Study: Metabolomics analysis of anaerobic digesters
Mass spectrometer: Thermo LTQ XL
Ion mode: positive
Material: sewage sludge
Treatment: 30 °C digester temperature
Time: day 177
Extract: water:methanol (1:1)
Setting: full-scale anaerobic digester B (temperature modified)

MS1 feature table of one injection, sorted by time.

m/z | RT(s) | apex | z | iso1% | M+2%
163.132 | 904 | 1.1e4 | - | - | -
200.018 | 905 | 3.8e4 | - | - | -
261.047 | 905 | 1.7e4 | - | - | -
196.954 | 905 | 1.3e4 | - | - | -
167.110 | 905 | 1.1e4 | - | - | -
303.068 | 906 | 1.2e4 | - | - | -
158.012 | 907 | 3.2e5 | 1 | 4 | -
237.978 | 907 | 3.3e4 | - | - | -
356.939 | 907 | 1.1e4 | - | - | -
201.072 | 907 | 9.5e3 | - | - | -
200.035 | 908 | 1.3e4 | - | - | -
302.305 | 908 | 1.0e4 | - | - | -
204.141 | 908 | 1.0e4 | - | - | -
83.060 | 908 | 8.3e3 | - | - | -
162.989 | 908 | 7.6e3 | - | - | -
60.057 | 909 | 1.3e4 | - | - | -
100.112 | 909 | 8.0e3 | - | - | -
166.116 | 909 | 8.0e3 | - | - | -
165.109 | 909 | 2.8e5 | - | - | -
65.019 | 909 | 1.2e4 | - | - | -
199.180 | 909 | 9.2e3 | - | - | -
158.012 | 910 | 3.5e5 | - | - | -
88.075 | 910 | 1.3e5 | - | - | -
325.073 | 910 | 2.2e4 | - | - | -
168.122 | 911 | 1.0e4 | - | - | -
81.520 | 912 | 2.0e4 | - | - | -
80.993 | 912 | 1.6e4 | - | - | -
455.348 | 912 | 1.6e4 | - | - | -
212.086 | 912 | 1.0e4 | - | - | -
120.966 | 913 | 7.0e4 | - | - | -
124.087 | 913 | 1.4e4 | - | - | -
228.493 | 913 | 1.2e4 | - | - | -
222.026 | 913 | 1.2e4 | - | - | -
131.162 | 913 | 9.7e3 | - | - | -
194.608 | 913 | 8.7e3 | - | - | -
158.987 | 914 | 1.8e4 | - | - | -
326.066 | 914 | 1.6e4 | - | - | -
107.031 | 914 | 9.2e3 | - | - | -
164.106 | 915 | 5.7e4 | - | - | -
286.119 | 915 | 2.9e4 | - | - | -
256.951 | 915 | 2.5e4 | - | - | -
208.990 | 915 | 1.2e4 | - | - | -
139.987 | 915 | 1.2e4 | - | - | -
415.957 | 915 | 9.1e3 | - | - | -
287.117 | 916 | 8.0e4 | - | - | -
118.086 | 916 | 2.3e4 | - | - | -
166.114 | 916 | 1.9e4 | - | - | -
286.483 | 916 | 1.1e4 | - | - | -
199.941 | 916 | 9.9e3 | - | - | -
98.975 | 917 | 3.6e4 | - | - | -
268.097 | 917 | 3.0e4 | - | - | -
90.525 | 917 | 2.2e4 | - | - | -
218.150 | 917 | 1.9e4 | - | - | -
262.042 | 917 | 1.7e4 | - | - | -
114.091 | 917 | 1.7e4 | - | - | -
239.106 | 917 | 1.4e4 | - | - | -
158.000 | 917 | 1.1e4 | - | - | -
289.113 | 917 | 8.9e3 | - | - | -
136.940 | 917 | 1.2e5 | - | - | -
240.015 | 917 | 2.1e4 | - | - | -
112.895 | 917 | 1.8e4 | - | - | -
207.159 | 917 | 1.7e4 | - | - | -
376.023 | 917 | 1.0e4 | - | - | -
200.008 | 917 | 8.2e3 | - | - | -
200.018 | 918 | 5.2e4 | - | - | -
200.028 | 918 | 4.1e4 | - | - | -
164.103 | 918 | 2.8e4 | - | - | -
414.321 | 918 | 1.8e4 | - | - | -
200.014 | 918 | 1.7e4 | - | - | -
200.013 | 918 | 1.6e4 | - | - | -
268.103 | 918 | 1.6e4 | - | - | -
286.106 | 918 | 1.3e4 | - | - | -
219.013 | 918 | 1.3e4 | - | - | -
355.944 | 918 | 8.8e3 | - | - | -
155.154 | 918 | 8.4e3 | - | - | -
158.012 | 919 | 3.0e5 | - | - | -
158.982 | 919 | 1.4e4 | - | - | -
267.172 | 919 | 1.2e4 | - | - | -
243.287 | 919 | 1.1e4 | - | - | -
232.928 | 919 | 1.0e4 | - | - | -
153.090 | 921 | 9.0e3 | - | - | -
164.097 | 921 | 9.0e3 | - | - | -
163.132 | 922 | 1.0e4 | - | - | -
200.945 | 923 | 9.2e3 | - | - | -
208.557 | 923 | 9.2e3 | - | - | -
104.107 | 924 | 2.3e4 | - | - | -
302.305 | 924 | 8.7e3 | - | - | -
124.086 | 925 | 1.2e4 | - | - | -
199.180 | 925 | 9.4e3 | - | - | -
195.122 | 925 | 9.3e3 | - | - | -
164.124 | 925 | 8.3e3 | - | - | -
165.109 | 925 | 3.0e5 | - | - | -
158.012 | 925 | 2.6e5 | 1 | 3 | -
200.019 | 925 | 4.6e4 | - | - | -
282.013 | 925 | 1.1e4 | - | - | -
406.203 | 925 | 1.0e4 | - | - | -
325.069 | 925 | 9.0e3 | - | - | -
112.895 | 926 | 1.9e4 | - | - | -
274.274 | 926 | 1.5e4 | - | - | -
212.086 | 926 | 9.1e3 | - | - | -
158.984 | 927 | 2.6e4 | - | - | -
256.953 | 927 | 1.5e4 | - | - | -
200.034 | 927 | 1.1e4 | - | - | -
200.031 | 928 | 1.6e4 | - | - | -
168.122 | 928 | 1.2e4 | - | - | -
193.143 | 928 | 1.1e4 | - | - | -
180.978 | 929 | 1.3e5 | - | - | -
321.131 | 929 | 1.2e4 | - | - | -
192.052 | 929 | 9.5e3 | - | - | -
98.000 | 929 | 9.5e3 | - | - | -
411.321 | 929 | 9.0e3 | - | - | -
287.116 | 930 | 7.9e4 | - | - | -
98.975 | 930 | 3.1e4 | - | - | -
105.042 | 930 | 2.0e4 | - | - | -
262.042 | 930 | 8.7e3 | - | - | -
200.009 | 931 | 8.1e3 | - | - | -
158.012 | 932 | 2.2e5 | - | - | -
146.093 | 932 | 2.3e4 | - | - | -
204.141 | 933 | 1.2e4 | - | - | -
98.965 | 933 | 7.7e3 | - | - | -
61.047 | 934 | 1.5e4 | - | - | -
77.071 | 935 | 2.2e4 | - | - | -
163.132 | 936 | 8.3e3 | - | - | -
246.206 | 937 | 2.1e4 | - | - | -
567.327 | 938 | 1.4e4 | - | - | -
256.941 | 938 | 1.2e4 | - | - | -
146.099 | 938 | 1.1e4 | - | - | -
82.970 | 938 | 8.8e3 | - | - | -
208.558 | 938 | 8.1e3 | - | - | -
114.091 | 939 | 1.8e4 | - | - | -
104.107 | 939 | 1.6e4 | - | - | -
124.086 | 939 | 1.4e4 | - | - | -
200.010 | 940 | 9.2e3 | - | - | -
200.032 | 941 | 1.1e4 | - | - | -
59.073 | 941 | 7.6e3 | - | - | -
81.988 | 941 | 5.3e4 | - | - | -
105.042 | 941 | 1.9e4 | - | - | -
65.019 | 941 | 9.2e3 | - | - | -
130.159 | 942 | 1.3e5 | - | - | -
77.071 | 942 | 2.9e4 | - | - | -
286.119 | 942 | 2.6e4 | - | - | -
458.347 | 942 | 2.5e4 | - | - | -
455.347 | 942 | 1.6e4 | - | - | -
256.947 | 942 | 1.5e4 | - | - | -
277.104 | 942 | 1.3e4 | - | - | -
330.897 | 942 | 1.2e4 | - | - | -
158.012 | 943 | 2.4e5 | - | - | -
287.116 | 943 | 8.9e4 | - | - | -
356.472 | 943 | 1.7e4 | - | - | -
117.113 | 943 | 1.4e4 | - | - | -
320.978 | 943 | 1.1e4 | - | - | -
496.957 | 943 | 9.1e3 | - | - | -
200.019 | 944 | 4.2e4 | - | - | -
267.172 | 944 | 9.2e3 | - | - | -
282.013 | 944 | 9.1e3 | - | - | -
358.368 | 944 | 8.2e3 | - | - | -
168.122 | 944 | 8.0e3 | - | - | -
480.280 | 945 | 1.3e4 | - | - | -
81.520 | 945 | 1.2e4 | - | - | -
303.068 | 945 | 9.9e3 | - | - | -
155.154 | 946 | 1.0e4 | - | - | -
206.991 | 947 | 2.3e4 | - | - | -
197.955 | 947 | 1.2e4 | - | - | -
139.988 | 947 | 1.1e4 | - | - | -
158.987 | 948 | 1.1e4 | - | - | -
261.047 | 948 | 9.9e3 | - | - | -
289.113 | 948 | 7.8e3 | - | - | -
502.372 | 949 | 1.5e4 | - | - | -
104.107 | 949 | 1.4e4 | - | - | -
96.921 | 949 | 1.2e4 | - | - | -
166.114 | 949 | 1.1e4 | - | - | -
164.122 | 949 | 1.1e4 | - | - | -
207.159 | 949 | 8.8e3 | - | - | -
139.991 | 949 | 1.2e4 | - | - | -
143.994 | 949 | 1.1e4 | - | - | -
158.996 | 950 | 3.6e5 | - | - | -
164.140 | 950 | 1.4e4 | - | - | -
166.114 | 950 | 1.2e4 | - | - | -
82.026 | 950 | 9.8e3 | - | - | -
222.026 | 951 | 8.5e3 | - | - | -
74.096 | 953 | 1.4e5 | - | - | -
98.974 | 953 | 8.3e3 | - | - | -
146.093 | 954 | 2.3e4 | - | - | -
104.992 | 954 | 1.9e4 | - | - | -
420.279 | 954 | 1.2e4 | - | - | -
294.929 | 955 | 3.7e4 | - | - | -
151.096 | 955 | 1.7e4 | - | - | -
200.013 | 955 | 1.3e4 | - | - | -
202.056 | 955 | 7.8e3 | - | - | -
101.070 | 956 | 5.8e4 | - | - | -
105.042 | 956 | 1.9e4 | - | - | -
256.952 | 956 | 1.9e4 | - | - | -
288.116 | 956 | 1.6e4 | - | - | -
200.030 | 956 | 1.3e4 | - | - | -
282.013 | 956 | 1.0e4 | - | - | -
217.104 | 956 | 8.6e3 | - | - | -
256.944 | 956 | 8.1e3 | - | - | -
104.992 | 957 | 2.4e4 | - | - | -
223.005 | 957 | 1.4e4 | - | - | -
157.999 | 957 | 9.7e3 | - | - | -
